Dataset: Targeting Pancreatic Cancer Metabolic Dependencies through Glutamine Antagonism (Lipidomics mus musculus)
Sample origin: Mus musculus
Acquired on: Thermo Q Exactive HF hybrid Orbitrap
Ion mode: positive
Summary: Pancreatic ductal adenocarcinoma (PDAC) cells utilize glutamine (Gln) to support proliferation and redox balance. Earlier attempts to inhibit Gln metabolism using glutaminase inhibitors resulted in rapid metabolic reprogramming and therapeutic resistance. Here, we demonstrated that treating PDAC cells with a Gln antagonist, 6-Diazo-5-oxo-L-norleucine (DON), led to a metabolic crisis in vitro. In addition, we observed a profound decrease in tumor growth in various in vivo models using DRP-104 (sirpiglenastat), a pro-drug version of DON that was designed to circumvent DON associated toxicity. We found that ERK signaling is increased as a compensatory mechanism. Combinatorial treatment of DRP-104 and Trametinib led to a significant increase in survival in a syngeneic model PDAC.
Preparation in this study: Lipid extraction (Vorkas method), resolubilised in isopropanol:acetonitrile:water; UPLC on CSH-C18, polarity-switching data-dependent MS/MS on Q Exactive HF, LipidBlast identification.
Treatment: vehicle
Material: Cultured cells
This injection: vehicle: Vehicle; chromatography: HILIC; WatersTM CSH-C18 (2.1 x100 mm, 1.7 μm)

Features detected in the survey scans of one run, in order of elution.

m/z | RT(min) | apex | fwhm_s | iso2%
1230.800 | 12.33 | 1.6e4 | 5 | -
1007.460 | 12.33 | 1.5e4 | 17 | -
894.606 | 12.33 | 1.4e4 | 32 | -
398.762 | 12.33 | 1.4e4 | 13 | -
830.567 | 12.35 | 1.8e5 | 20 | -
810.525 | 12.35 | 3.0e4 | 8 | -
666.507 | 12.35 | 2.8e4 | 13 | -
938.540 | 12.35 | 2.5e4 | 9 | -
950.507 | 12.35 | 2.3e4 | 16 | -
888.525 | 12.35 | 1.9e4 | 11 | -
806.060 | 12.35 | 1.8e4 | 16 | -
914.496 | 12.35 | 1.3e4 | 11 | -
603.535 | 12.37 | 3.1e4 | 12 | -
790.537 | 12.39 | 1.8e5 | 15 | 14
714.544 | 12.39 | 4.4e4 | 11 | -
880.590 | 12.39 | 3.6e4 | 9 | -
885.545 | 12.39 | 2.3e4 | 11 | -
812.520 | 12.42 | 4.6e4 | 16 | -
736.527 | 12.42 | 2.7e4 | 8 | -
834.501 | 12.42 | 2.3e4 | 12 | -
912.567 | 12.42 | 1.7e4 | 12 | -
754.575 | 12.44 | 9.7e4 | 9 | 14
782.570 | 12.46 | 1.9e4 | 7 | -
740.522 | 12.48 | 3.7e4 | 11 | -
893.549 | 12.48 | 2.1e4 | 12 | -
838.561 | 12.48 | 1.7e4 | 8 | -
814.559 | 12.51 | 1.1e5 | 12 | 15
849.585 | 12.51 | 9.1e4 | 14 | 17
831.570 | 12.51 | 8.4e4 | 20 | -
836.540 | 12.51 | 6.3e4 | 11 | -
589.555 | 12.51 | 5.0e4 | 14 | -
871.567 | 12.51 | 4.2e4 | 13 | -
768.590 | 12.51 | 4.2e4 | 9 | -
798.525 | 12.51 | 3.6e4 | 12 | -
915.545 | 12.51 | 3.4e4 | 19 | -
866.611 | 12.51 | 2.2e4 | 14 | -
776.543 | 12.53 | 1.3e5 | 11 | 15
792.611 | 12.53 | 1.0e5 | 13 | -
717.590 | 12.53 | 2.8e4 | 12 | -
858.523 | 12.53 | 2.0e4 | 8 | -
875.489 | 12.53 | 1.5e4 | 13 | -
814.591 | 12.55 | 2.3e4 | 12 | -
752.557 | 12.55 | 2.0e4 | 12 | -
538.882 | 12.55 | 1.7e4 | 17 | -
820.507 | 12.55 | 1.5e4 | 9 | -
730.575 | 12.57 | 1.8e5 | 12 | -
873.585 | 12.57 | 1.0e5 | 8 | 15
895.568 | 12.57 | 6.2e4 | 8 | -
613.555 | 12.57 | 4.9e4 | 8 | -
917.549 | 12.57 | 2.6e4 | 9 | -
847.521 | 12.59 | 5.3e4 | 10 | -
890.611 | 12.59 | 4.7e4 | 9 | -
748.528 | 12.59 | 4.1e4 | 17 | -
728.075 | 12.59 | 2.7e4 | 8 | -
726.541 | 12.59 | 1.8e4 | 11 | -
372.272 | 12.59 | 1.8e4 | 4 | -
897.528 | 12.59 | 1.8e4 | 10 | -
799.041 | 12.59 | 1.6e4 | 8 | -
894.553 | 12.59 | 1.4e4 | 18 | -
690.544 | 12.59 | 1.3e4 | 11 | -
812.550 | 12.61 | 1.6e5 | 9 | -
785.531 | 12.61 | 6.3e4 | 9 | 24
743.547 | 12.61 | 5.9e4 | 9 | -
825.540 | 12.61 | 5.7e4 | 9 | -
803.559 | 12.61 | 3.5e4 | 9 | -
742.536 | 12.61 | 2.6e4 | 13 | -
754.062 | 12.61 | 2.4e4 | 8 | -
932.501 | 12.61 | 1.6e4 | 9 | -
806.533 | 12.61 | 1.5e4 | 8 | -
558.485 | 12.64 | 1.9e5 | 9 | 8
536.504 | 12.64 | 1.4e5 | 9 | 7
594.557 | 12.64 | 1.2e5 | 8 | -
518.493 | 12.64 | 1.1e5 | 10 | -
856.583 | 12.64 | 3.3e4 | 15 | -
577.519 | 12.64 | 3.3e4 | 18 | -
816.623 | 12.64 | 3.3e4 | 9 | -
802.557 | 12.64 | 2.0e4 | 9 | -
870.508 | 12.64 | 1.9e4 | 12 | 47
574.460 | 12.64 | 1.7e4 | 10 | -
899.601 | 12.66 | 1.3e4 | 7 | -
692.523 | 12.68 | 9.8e4 | 18 | 11
766.574 | 12.68 | 1.3e4 | 18 | -
780.590 | 12.70 | 8.9e4 | 10 | 11
682.562 | 12.70 | 6.9e4 | 9 | 12
738.528 | 12.70 | 5.0e4 | 9 | -
697.478 | 12.70 | 3.2e4 | 20 | -
719.460 | 12.70 | 2.0e4 | 14 | -
520.509 | 12.70 | 1.9e4 | 8 | -
807.533 | 12.70 | 1.8e4 | 12 | -
748.549 | 12.72 | 1.3e5 | 10 | 9
740.559 | 12.74 | 4.9e4 | 9 | -
770.530 | 12.74 | 3.9e4 | 12 | -
792.513 | 12.74 | 2.1e4 | 12 | -
762.542 | 12.74 | 1.7e4 | 9 | -
924.270 | 12.77 | 4.4e4 | 9 | 70
456.192 | 12.77 | 1.4e4 | 106 | -
965.297 | 12.79 | 2.3e4 | 10 | -
966.297 | 12.79 | 2.3e4 | 8 | 38
704.559 | 12.81 | 1.9e5 | 9 | 9
792.611 | 12.81 | 1.5e5 | 10 | 11
768.491 | 12.81 | 2.9e4 | 10 | -
814.593 | 12.81 | 2.6e4 | 10 | -
746.510 | 12.83 | 6.3e4 | 8 | -
712.489 | 12.83 | 5.2e4 | 10 | -
782.557 | 12.83 | 4.0e4 | 22 | -
734.471 | 12.83 | 3.0e4 | 10 | -
736.585 | 12.83 | 2.9e4 | 8 | -
710.512 | 12.83 | 2.3e4 | 9 | -
806.605 | 12.85 | 2.1e4 | 9 | -
742.575 | 12.90 | 2.0e5 | 8 | -
816.590 | 12.92 | 7.9e4 | 14 | 20
718.539 | 12.94 | 1.0e5 | 12 | 17
774.564 | 12.94 | 5.5e4 | 9 | -
738.541 | 12.94 | 4.6e4 | 8 | -
723.494 | 12.94 | 3.4e4 | 17 | -
745.476 | 12.94 | 2.0e4 | 14 | -
820.585 | 12.94 | 1.7e4 | 8 | -
796.546 | 12.94 | 1.7e4 | 9 | -
762.505 | 12.96 | 1.3e5 | 8 | 10
770.570 | 12.96 | 5.2e4 | 10 | 18
603.535 | 12.96 | 2.7e4 | 13 | -
869.464 | 12.96 | 2.2e4 | 6 | -
702.543 | 12.96 | 2.1e4 | 5 | -
894.607 | 12.96 | 2.0e4 | 8 | -
355.149 | 12.96 | 1.9e4 | 81 | -
674.512 | 12.98 | 2.2e4 | 9 | -
798.565 | 12.98 | 1.4e4 | 8 | -
818.627 | 13.00 | 4.2e4 | 8 | -
693.563 | 13.00 | 1.3e4 | 9 | -
712.525 | 13.03 | 1.4e5 | 8 | 13
730.575 | 13.03 | 1.3e5 | 13 | 11
750.543 | 13.03 | 1.2e5 | 10 | 17
891.545 | 13.03 | 5.0e4 | 14 | 22
766.574 | 13.03 | 3.2e4 | 8 | -
772.525 | 13.03 | 3.2e4 | 10 | -
797.503 | 13.03 | 2.0e4 | 5 | -
794.507 | 13.03 | 1.7e4 | 9 | -
717.590 | 13.05 | 2.0e5 | 8 | 11
842.626 | 13.05 | 8.2e4 | 8 | 12
739.572 | 13.05 | 5.1e4 | 8 | -
932.622 | 13.05 | 4.6e4 | 6 | -
558.485 | 13.05 | 3.8e4 | 8 | -
937.577 | 13.05 | 2.5e4 | 8 | -
536.504 | 13.05 | 2.4e4 | 6 | -
594.557 | 13.05 | 2.3e4 | 8 | -
655.566 | 13.05 | 1.7e4 | 8 | -
518.493 | 13.05 | 1.6e4 | 9 | -
806.567 | 13.07 | 1.9e5 | 14 | 8
787.594 | 13.07 | 3.5e4 | 14 | -
864.609 | 13.07 | 2.5e4 | 6 | -
811.604 | 13.07 | 2.3e4 | 6 | -
731.606 | 13.07 | 1.9e4 | 9 | -
864.526 | 13.07 | 1.8e4 | 17 | -
736.527 | 13.07 | 1.4e4 | 9 | -
915.595 | 13.07 | 1.3e4 | 8 | -
760.486 | 13.09 | 1.2e5 | 8 | -
1018.521 | 13.09 | 5.4e4 | 8 | -
575.503 | 13.09 | 3.9e4 | 6 | -
927.527 | 13.09 | 3.2e4 | 6 | -
845.463 | 13.09 | 3.1e4 | 9 | -
790.572 | 13.09 | 2.6e4 | 9 | -
1031.511 | 13.09 | 2.2e4 | 5 | -
1053.493 | 13.09 | 1.7e4 | 5 | -
899.550 | 13.11 | 2.3e4 | 7 | -
353.266 | 13.11 | 2.0e4 | 40 | -
830.546 | 13.11 | 1.9e4 | 7 | -
991.502 | 13.11 | 1.8e4 | 7 | -
700.528 | 13.11 | 1.6e4 | 12 | -
858.454 | 13.11 | 1.4e4 | 12 | -
742.536 | 13.13 | 9.9e4 | 7 | -
754.536 | 13.13 | 3.6e4 | 9 | -
827.513 | 13.13 | 3.0e4 | 8 | -
765.560 | 13.13 | 2.3e4 | 12 | -
796.585 | 13.16 | 9.2e4 | 9 | 14
868.642 | 13.16 | 5.4e4 | 7 | 17
810.502 | 13.18 | 1.5e5 | 8 | 14
792.611 | 13.18 | 7.9e4 | 5 | -
895.480 | 13.18 | 5.0e4 | 8 | -
830.567 | 13.18 | 3.9e4 | 6 | -
361.234 | 13.18 | 1.9e4 | 52 | -
908.469 | 13.18 | 1.7e4 | 7 | -
814.593 | 13.18 | 1.7e4 | 5 | -
698.512 | 13.18 | 1.5e4 | 5 | -
953.437 | 13.18 | 1.5e4 | 5 | -
625.519 | 13.18 | 1.4e4 | 9 | -
512.504 | 13.20 | 5.4e4 | 6 | -
534.486 | 13.20 | 4.0e4 | 6 | -
718.538 | 13.20 | 2.4e4 | 9 | -
802.558 | 13.20 | 1.9e4 | 6 | -
712.528 | 13.22 | 6.0e4 | 5 | -
834.601 | 13.22 | 5.8e4 | 9 | -
570.557 | 13.22 | 2.4e4 | 6 | -
840.588 | 13.24 | 1.4e5 | 8 | -
792.554 | 13.24 | 8.6e4 | 9 | -
840.572 | 13.24 | 7.4e4 | 5 | -
862.556 | 13.24 | 4.8e4 | 5 | -
884.538 | 13.24 | 2.4e4 | 8 | -
925.565 | 13.24 | 2.4e4 | 5 | -
814.536 | 13.24 | 2.4e4 | 9 | -
856.585 | 13.24 | 1.3e4 | 5 | -
